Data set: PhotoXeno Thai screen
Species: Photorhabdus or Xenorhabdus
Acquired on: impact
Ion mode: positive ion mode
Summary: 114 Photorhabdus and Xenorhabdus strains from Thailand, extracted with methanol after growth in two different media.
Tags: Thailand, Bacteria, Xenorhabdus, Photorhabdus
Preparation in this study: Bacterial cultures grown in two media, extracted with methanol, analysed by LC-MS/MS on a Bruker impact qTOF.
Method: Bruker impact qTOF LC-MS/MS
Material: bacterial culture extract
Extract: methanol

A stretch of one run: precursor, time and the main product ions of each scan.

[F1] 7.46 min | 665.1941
102.066,41|117.090,10|124.080,45|131.070,6|133.085,100|134.089,5|144.076,14|146.093,37|155.098,29|166.090,18|168.107,17|175.097,7|177.112,67|178.116,5|188.103,16|190.121,12|199.125,24|210.116,11|212.132,6|221.138,38|232.129,11|243.151,17|254.143,7|265.165,16|276.156,6|287.176,4|309.190,9|353.215,6

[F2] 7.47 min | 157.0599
97.967,3|100.073,4|102.063,4|103.056,4|108.043,4|114.971,7|115.024,5|115.053,19|115.963,4|116.057,9|116.976,15|117.068,15|118.073,4|125.011,7|127.034,7|127.055,24|127.085,6|127.958,7|128.062,100|129.067,12|141.054,5|143.059,6|144.085,5|145.062,4|150.970,4|152.062,8|155.059,45|155.085,7

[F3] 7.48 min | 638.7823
102.066,42|111.073,4|117.090,10|124.080,53|131.070,7|133.085,100|134.088,5|144.076,18|146.093,35|155.098,40|166.090,20|168.106,16|175.095,7|177.112,71|178.116,4|188.104,16|190.120,14|199.125,23|210.116,7|221.119,5|221.138,34|232.129,7|243.152,17|254.142,7|265.165,16|276.157,7|287.176,6|309.191,11

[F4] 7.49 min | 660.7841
102.066,40|117.090,12|124.080,47|131.069,7|133.085,100|134.088,5|144.076,19|146.093,35|155.099,27|166.090,20|168.107,20|175.096,5|177.112,70|188.103,17|190.120,10|199.125,16|210.117,10|212.133,5|221.138,39|232.129,9|235.793,5|243.151,15|254.142,9|265.165,12|276.155,7|287.177,4|309.191,8|355.271,12

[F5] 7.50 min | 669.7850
102.066,40|117.090,13|124.080,49|133.085,100|134.089,5|144.076,19|146.093,37|155.099,28|161.118,5|166.090,22|168.107,20|175.096,6|177.112,63|188.103,18|190.120,11|199.125,24|210.116,11|212.133,7|221.138,33|232.129,12|243.151,11|254.142,8|265.165,14|276.156,5|279.820,5|309.189,10|353.218,5|355.269,7

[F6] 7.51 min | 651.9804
102.066,33|113.059,4|117.090,11|124.080,46|131.069,7|133.085,100|134.088,5|144.076,13|146.093,32|155.099,29|166.090,13|168.107,13|177.112,56|188.103,13|190.120,12|199.126,19|210.116,7|212.134,6|221.138,32|232.129,8|235.793,4|243.151,16|254.141,5|265.164,14|276.155,5|287.176,6|309.191,6|355.270,15

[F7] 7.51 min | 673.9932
102.066,38|117.089,11|124.080,43|131.070,7|133.085,100|134.089,5|144.076,23|146.093,33|155.098,26|166.090,22|168.107,11|175.096,5|177.112,63|178.115,8|188.103,22|190.119,10|193.111,5|199.125,23|210.117,16|221.139,33|232.129,13|243.151,14|254.142,13|265.164,14|276.155,6|279.821,5|353.218,5|355.270,17

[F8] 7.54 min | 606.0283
102.066,51|111.072,3|117.090,11|124.080,55|131.070,7|133.085,100|134.089,6|144.077,17|146.093,42|155.099,33|166.090,15|168.107,20|175.096,5|177.112,64|178.115,4|188.103,12|190.120,11|199.125,22|210.117,9|212.133,6|221.138,33|232.129,7|243.151,15|254.143,6|265.165,15|287.174,3|309.191,6|353.216,4

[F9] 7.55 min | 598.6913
102.066,53|113.058,3|117.090,10|124.080,51|131.069,8|133.085,100|134.089,6|144.076,12|146.093,43|155.099,34|166.090,13|168.107,23|175.096,5|177.112,70|178.115,5|188.103,10|190.120,10|199.125,25|210.116,6|212.133,5|221.138,33|232.129,9|243.151,13|254.143,5|265.165,14|276.156,4|309.180,15|353.215,4

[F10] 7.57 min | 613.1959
102.066,49|111.072,4|117.090,10|124.080,53|131.069,7|133.085,100|134.089,7|144.076,14|146.093,44|155.099,31|166.090,16|168.107,22|175.096,5|177.112,70|178.115,6|188.103,13|190.120,12|193.112,3|199.125,25|210.116,8|212.134,7|221.138,27|232.131,7|243.151,14|254.143,5|265.165,16|276.156,4|309.190,7

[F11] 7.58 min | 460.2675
102.065,16|124.080,9|126.101,7|133.085,23|144.078,5|146.092,5|147.079,5|177.111,10|183.080,11|205.098,5|253.165,6|267.087,4|277.692,4|299.159,4|301.162,4|315.131,5|331.102,10|348.711,10|348.766,4|349.215,6|350.236,12|350.736,7|367.231,10|379.163,6|443.279,44|443.779,25|444.278,6|460.272,100

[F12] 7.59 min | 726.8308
102.066,33|117.090,12|124.080,41|131.069,11|133.085,100|134.088,7|144.076,15|146.093,27|155.098,26|166.090,18|168.107,18|175.095,7|177.112,60|188.104,15|190.120,10|199.124,27|210.116,11|212.133,8|221.115,5|221.138,27|232.129,15|235.792,7|243.152,14|251.048,8|254.143,9|265.165,17|276.155,6|309.190,8

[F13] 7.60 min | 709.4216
102.067,35|117.090,25|124.080,42|131.069,12|133.085,100|134.088,9|144.076,17|146.093,27|155.098,29|166.090,20|168.107,20|175.096,6|177.112,56|188.103,13|190.120,10|199.125,24|210.117,11|212.132,7|221.138,32|232.131,7|243.151,17|251.049,9|254.144,12|265.164,15|276.157,5|279.820,5|299.164,5|309.191,9

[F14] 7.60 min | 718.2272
102.066,37|117.090,14|124.080,40|131.069,7|133.085,100|144.076,27|146.093,34|155.099,35|166.090,26|168.107,19|175.097,8|177.112,73|188.103,14|190.120,17|199.125,21|210.118,11|219.123,7|221.138,39|232.131,15|234.147,6|235.793,6|243.151,13|251.049,5|254.143,7|265.165,14|287.175,7|299.165,17|309.189,7

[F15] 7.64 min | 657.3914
102.066,46|111.072,7|117.090,10|124.080,55|131.069,10|133.085,100|134.089,6|144.076,17|146.093,38|155.098,30|166.090,22|168.107,23|175.096,7|177.112,63|188.103,15|190.120,12|193.112,6|199.126,27|210.116,12|212.132,8|221.139,31|232.129,11|243.151,17|254.143,9|265.164,16|276.156,7|287.173,5|309.191,7

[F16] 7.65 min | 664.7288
102.066,45|117.090,14|124.080,53|131.070,8|133.085,100|134.089,7|144.076,25|146.093,44|155.098,33|161.117,5|166.090,19|168.107,21|175.097,6|177.112,67|188.103,15|190.120,18|199.126,26|210.116,13|212.134,5|221.139,31|232.129,9|243.151,14|254.143,7|265.144,5|265.165,15|276.156,9|309.192,9|353.219,5

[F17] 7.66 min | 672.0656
102.066,43|117.090,13|124.080,48|131.070,8|133.085,100|134.089,5|144.076,22|146.093,38|155.099,30|166.090,18|168.107,23|175.096,5|177.112,73|188.103,17|190.120,12|193.111,5|199.125,26|210.117,15|212.133,8|221.116,5|221.139,42|232.129,11|235.793,5|243.152,19|254.143,8|265.164,16|287.177,6|309.189,8

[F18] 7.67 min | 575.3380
102.066,90|111.071,9|113.059,3|115.075,3|117.090,8|124.080,64|131.069,9|133.085,100|134.089,6|144.076,19|146.093,30|147.096,2|155.098,16|166.090,15|168.107,12|175.096,2|177.112,36|178.116,2|188.103,7|190.121,6|199.125,4|210.117,5|212.134,2|221.139,7|232.127,3|276.154,2|299.165,7|303.099,3

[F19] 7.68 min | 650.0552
102.066,51|113.059,6|117.090,14|124.080,48|131.070,8|133.085,100|134.088,7|144.077,21|146.093,36|155.098,25|166.090,21|168.106,17|175.096,5|177.112,49|188.103,20|190.120,9|193.111,5|199.125,19|210.116,12|212.133,8|221.138,30|232.130,11|235.793,6|243.152,12|254.143,7|265.164,13|276.155,5|309.190,7

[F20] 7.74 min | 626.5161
102.066,73|111.072,5|113.058,5|115.074,4|117.090,10|124.080,58|131.070,8|133.085,100|134.088,7|144.076,16|146.093,25|155.098,14|159.102,2|166.089,13|168.107,10|175.096,3|177.112,38|178.115,3|180.105,2|188.103,8|190.120,6|193.112,2|199.125,4|210.116,8|221.138,8|232.128,3|254.143,2

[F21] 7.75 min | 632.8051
102.066,45|113.058,4|117.090,15|124.080,50|131.069,8|133.085,100|134.089,6|144.076,17|146.093,42|155.099,34|166.090,12|168.107,22|175.097,5|177.112,64|188.103,12|190.120,12|199.125,20|210.116,10|212.133,5|221.138,31|232.129,8|243.151,14|254.143,5|265.164,13|276.157,3|287.174,3|309.191,7|353.216,4

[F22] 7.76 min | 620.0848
102.066,49|117.090,15|124.080,56|131.070,7|133.085,100|134.089,6|144.077,13|146.093,46|155.099,32|166.089,14|168.107,21|175.096,5|177.112,61|178.115,4|188.103,12|190.120,13|199.124,19|210.115,9|212.132,7|221.138,30|232.130,7|243.152,12|254.141,6|265.164,13|276.155,3|279.841,4|287.174,3|309.191,7

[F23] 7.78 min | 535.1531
102.066,86|117.091,6|124.080,70|131.070,5|133.085,100|134.027,53|134.088,8|144.077,8|146.093,26|155.099,19|166.090,12|168.106,6|177.112,32|220.096,12|221.135,5|233.103,9|282.114,6|283.121,56|284.125,7|296.128,6|324.160,87|325.163,17|356.132,35|357.136,6|358.145,11|400.123,6|402.137,33|403.140,7

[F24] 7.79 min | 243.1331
97.028,35|99.043,6|103.053,10|105.070,11|111.043,18|113.059,18|115.053,65|117.069,100|118.072,8|120.080,7|128.062,18|129.069,12|131.086,7|139.075,7|141.069,8|152.061,10|153.070,20|154.073,10|155.084,9|157.064,9|165.071,9|171.080,7|193.090,7|194.096,11|225.079,15|239.095,23|240.102,86|241.104,29

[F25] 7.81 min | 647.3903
102.066,88|111.072,3|113.058,8|115.075,7|117.091,13|124.080,52|131.068,4|133.085,100|134.088,10|144.076,33|146.094,34|149.084,3|155.098,17|161.117,3|166.090,19|168.107,10|177.112,44|188.103,18|190.120,5|193.111,3|199.125,8|210.117,8|221.117,7|221.139,10|232.128,5|243.153,4|254.144,5|307.110,3

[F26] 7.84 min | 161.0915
100.941,3|101.035,4|103.054,8|104.062,6|105.069,8|106.992,3|107.950,7|108.947,3|108.987,3|110.973,3|113.961,4|115.054,100|116.058,18|116.974,9|117.069,87|118.072,11|121.998,4|124.041,5|128.061,62|129.066,13|131.079,4|132.087,3|133.103,6|139.054,5|144.055,16|145.061,7|147.027,3|155.061,11

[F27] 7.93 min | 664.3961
102.066,60|111.071,4|113.059,7|115.074,3|117.090,19|124.080,53|131.069,8|133.085,100|134.090,4|144.076,21|146.093,33|155.099,16|157.085,2|166.090,18|168.106,14|175.095,3|177.113,37|178.116,4|188.103,15|190.120,7|199.124,6|210.116,9|212.133,3|221.116,3|221.139,10|232.129,4|254.142,5|265.164,3

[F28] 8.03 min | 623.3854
99.079,4|102.066,73|111.072,5|113.058,3|115.074,4|117.090,11|124.080,57|131.069,6|133.085,100|134.088,4|144.076,18|146.093,33|155.099,19|159.102,3|166.090,14|168.106,11|175.097,4|177.112,36|188.103,7|190.120,6|193.112,4|199.126,6|210.117,4|221.139,8|232.130,3|265.166,2|323.052,2|623.387,15

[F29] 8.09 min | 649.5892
102.066,73|111.072,4|113.059,4|115.075,3|117.090,13|124.080,54|131.070,9|133.085,100|134.088,6|144.076,22|146.093,28|149.085,4|155.098,18|159.101,2|166.090,16|168.107,11|175.097,4|177.112,36|178.115,4|188.104,9|190.120,5|199.125,4|210.116,8|221.138,11|232.130,4|235.793,3|254.142,3|265.164,3

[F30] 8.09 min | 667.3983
99.080,4|102.066,77|111.072,4|113.058,5|115.074,3|117.090,14|124.080,56|131.070,10|133.085,100|134.089,5|143.107,3|144.076,18|146.093,33|149.085,3|155.099,17|166.090,15|168.106,11|171.101,3|175.096,4|177.112,45|188.103,9|190.121,6|199.125,5|210.116,6|212.133,3|221.138,9|232.129,5|254.141,4

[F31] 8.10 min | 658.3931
99.079,6|102.066,42|117.090,22|124.080,43|131.069,7|133.085,100|134.089,5|144.076,13|146.093,37|155.099,23|166.090,16|168.107,19|175.097,6|177.112,67|188.103,13|190.120,12|193.111,4|199.125,22|210.116,6|212.134,8|219.122,4|221.138,29|232.130,9|243.151,10|254.142,6|265.165,15|276.156,4|309.191,5

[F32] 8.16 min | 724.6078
99.080,5|101.058,3|102.066,55|113.059,7|115.072,6|117.090,13|124.080,41|131.070,7|133.085,100|134.089,6|144.076,8|146.093,31|147.097,4|155.099,15|166.089,4|168.107,11|175.096,6|177.112,45|188.104,5|190.121,7|199.125,5|210.117,3|212.133,4|221.137,9|243.149,5|721.616,3|721.805,3|724.610,5

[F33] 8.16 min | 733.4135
99.079,9|101.059,4|102.066,53|111.073,3|113.059,6|115.075,4|117.091,22|124.079,69|129.090,4|131.069,10|133.085,100|134.090,9|144.076,19|146.094,36|155.099,29|166.089,6|168.105,14|175.096,4|177.112,44|190.119,8|199.125,4|210.115,4|221.137,11|232.130,3|315.160,18|698.351,3|730.611,4|733.415,4

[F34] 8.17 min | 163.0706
95.084,22|102.970,17|105.034,40|106.036,16|106.076,19|107.050,44|109.984,15|115.054,96|117.069,27|118.063,39|119.051,17|120.056,27|120.080,14|121.073,39|122.095,14|123.005,35|128.060,38|129.070,15|134.039,16|135.038,21|135.079,56|135.108,16|137.134,22|138.997,14|139.054,18|148.933,18|152.060,100|153.064,14

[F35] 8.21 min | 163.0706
95.952,21|96.058,30|104.994,100|105.042,40|107.051,52|107.085,73|107.982,48|108.072,36|115.055,100|116.048,30|117.056,25|118.037,34|118.072,32|119.072,22|120.055,42|120.081,49|123.003,75|129.072,29|132.046,40|134.952,40|135.078,32|143.075,32|143.091,26|149.944,26|151.974,53|152.061,67|152.101,34|157.012,69

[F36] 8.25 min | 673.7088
99.079,6|102.066,45|117.090,27|124.080,50|131.070,12|133.085,100|134.089,8|144.076,17|146.094,42|155.099,30|166.090,20|168.107,23|175.096,7|177.112,67|178.115,5|188.103,14|190.120,15|199.125,17|210.116,10|212.134,6|221.139,31|232.130,6|235.794,6|243.152,11|254.142,8|265.165,19|276.155,6|309.191,7

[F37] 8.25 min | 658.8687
99.079,12|102.066,35|115.074,6|117.090,27|124.080,50|131.069,7|133.085,100|134.089,6|144.076,20|146.093,37|155.099,23|166.090,26|168.106,20|177.112,69|188.104,19|190.120,9|199.125,20|210.116,13|221.138,28|232.129,13|243.150,8|254.142,7|265.145,7|265.165,15|309.191,7|656.774,7|656.976,9|657.171,8

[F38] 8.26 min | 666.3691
99.079,9|102.066,39|115.074,4|117.090,27|124.080,56|131.070,7|133.085,100|144.076,17|146.093,33|155.099,25|166.090,25|168.107,21|175.096,7|177.112,64|178.115,5|188.103,16|190.120,11|193.111,6|199.125,13|210.116,11|212.132,6|221.138,24|232.129,10|243.150,10|254.143,12|265.164,13|276.157,5|309.188,5

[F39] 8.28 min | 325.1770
95.083,2|99.101,2|103.052,2|115.053,6|116.968,2|117.069,25|118.073,2|120.080,59|121.084,6|129.070,2|131.086,3|137.921,2|149.058,2|152.947,8|152.988,2|154.080,2|155.086,3|159.082,2|166.086,16|198.221,9|199.227,4|228.022,2|234.158,3|261.181,5|266.248,2|272.031,2|287.058,2|325.180,100

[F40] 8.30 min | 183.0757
96.960,8|97.968,8|102.046,6|105.044,7|115.054,86|116.057,13|118.070,7|126.967,7|127.054,35|128.061,96|128.962,6|129.068,70|130.071,9|139.056,7|141.069,21|143.083,8|145.065,10|152.062,53|153.069,93|154.076,39|155.059,48|155.085,100|156.089,9|164.061,15|165.069,86|166.075,21|168.057,8|181.064,19

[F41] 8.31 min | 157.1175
95.049,5|95.970,4|96.006,5|101.037,10|102.915,3|105.042,6|105.069,6|113.068,5|115.054,60|116.062,8|116.976,4|117.069,4|118.039,3|125.071,4|125.105,5|126.047,4|127.053,40|128.061,100|129.069,66|132.997,4|142.076,9|144.083,5|152.063,17|153.069,25|153.088,4|154.075,32|155.060,33|155.085,26

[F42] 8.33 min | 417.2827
95.082,14|102.066,26|106.998,15|107.047,16|112.020,12|112.083,15|114.089,16|115.089,15|116.056,13|116.071,15|117.071,14|122.081,13|129.104,13|133.094,23|134.955,24|135.084,14|140.992,16|141.067,13|143.085,42|149.022,100|155.088,41|158.091,52|175.117,18|230.065,12|257.048,18|280.038,13|358.240,30|417.284,87

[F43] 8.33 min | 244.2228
98.058,44|103.050,35|105.069,20|107.047,53|115.053,33|117.070,33|120.080,100|131.086,24|135.043,63|135.078,28|143.085,33|152.062,29|153.069,54|153.893,21|154.072,29|155.084,69|163.075,27|165.069,59|166.075,22|167.084,21|168.917,24|183.078,28|194.073,38|195.081,28|198.220,53|211.078,24|212.084,95|217.167,19

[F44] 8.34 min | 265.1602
95.085,31|96.068,23|105.033,67|109.101,32|116.057,47|116.984,23|128.061,39|129.068,23|135.056,24|140.084,24|142.069,26|146.081,31|152.070,32|153.068,23|155.062,27|155.086,75|156.105,23|165.069,100|166.082,43|167.084,53|168.950,24|191.087,82|192.091,45|195.065,25|202.077,23|204.094,23|220.089,86|221.090,39

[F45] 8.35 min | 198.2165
95.047,2|103.053,4|105.043,5|115.053,97|116.059,13|117.069,41|118.072,3|127.053,17|128.061,71|129.069,47|130.072,4|133.064,5|139.053,2|141.069,18|142.075,3|143.085,14|145.065,4|152.062,15|153.069,60|154.076,28|155.060,28|155.085,100|156.063,3|156.088,12|165.070,25|166.074,3|183.081,11|184.084,3

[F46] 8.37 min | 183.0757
102.045,2|103.053,2|105.044,6|115.053,81|116.058,9|126.046,5|127.054,24|128.061,66|129.069,50|130.072,6|139.054,7|140.060,5|141.069,14|145.064,3|151.054,3|152.061,34|153.069,84|154.076,36|155.060,37|155.085,100|156.062,2|156.089,10|163.053,3|164.062,10|165.070,97|166.074,13|168.057,5|181.065,13

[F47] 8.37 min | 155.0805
101.038,3|102.045,7|105.044,6|115.053,77|116.059,7|126.046,9|127.054,44|128.061,100|129.043,5|129.069,46|130.071,6|139.054,3|141.069,5|142.076,2|145.064,7|150.044,2|151.053,6|152.061,54|153.069,88

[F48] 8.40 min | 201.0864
103.053,3|105.043,4|105.069,2|115.053,94|116.059,13|117.069,38|118.072,4|127.053,17|128.061,100|129.068,49|130.072,6|133.064,6|141.069,18|142.076,4|143.085,41|144.089,5|145.064,3|152.061,12|153.069,47|154.076,24|155.060,29|155.085,94|156.062,3|156.088,11|165.070,27|166.074,3|181.067,3|183.081,11

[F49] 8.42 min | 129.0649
97.006,26|101.996,21|102.046,69|103.052,66|105.069,26|115.055,48|115.092,9|116.060,50|126.046,11|127.055,48|129.068,100

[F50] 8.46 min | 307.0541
95.085,3|105.034,2|106.065,16|111.042,2|116.016,3|118.064,58|119.068,4|120.080,2|121.099,2|123.117,2|135.091,100|136.094,6|136.975,12|144.010,3|152.943,4|153.052,3|153.071,4|154.158,4|155.085,3|163.088,3|170.957,2|183.982,2|199.179,9|200.181,3|203.154,7|227.175,5|248.175,8|270.149,4

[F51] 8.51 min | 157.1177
95.047,18|96.959,24|97.069,22|100.941,22|102.044,14|102.946,15|103.053,15|105.965,14|112.954,16|115.053,100|116.005,28|116.062,18|116.975,40|118.065,22|127.052,38|128.061,89|128.949,35|129.068,58|130.069,14|133.011,20|134.974,19|144.082,15|145.065,20|152.061,74|153.068,51|154.076,30|155.061,41|155.085,84
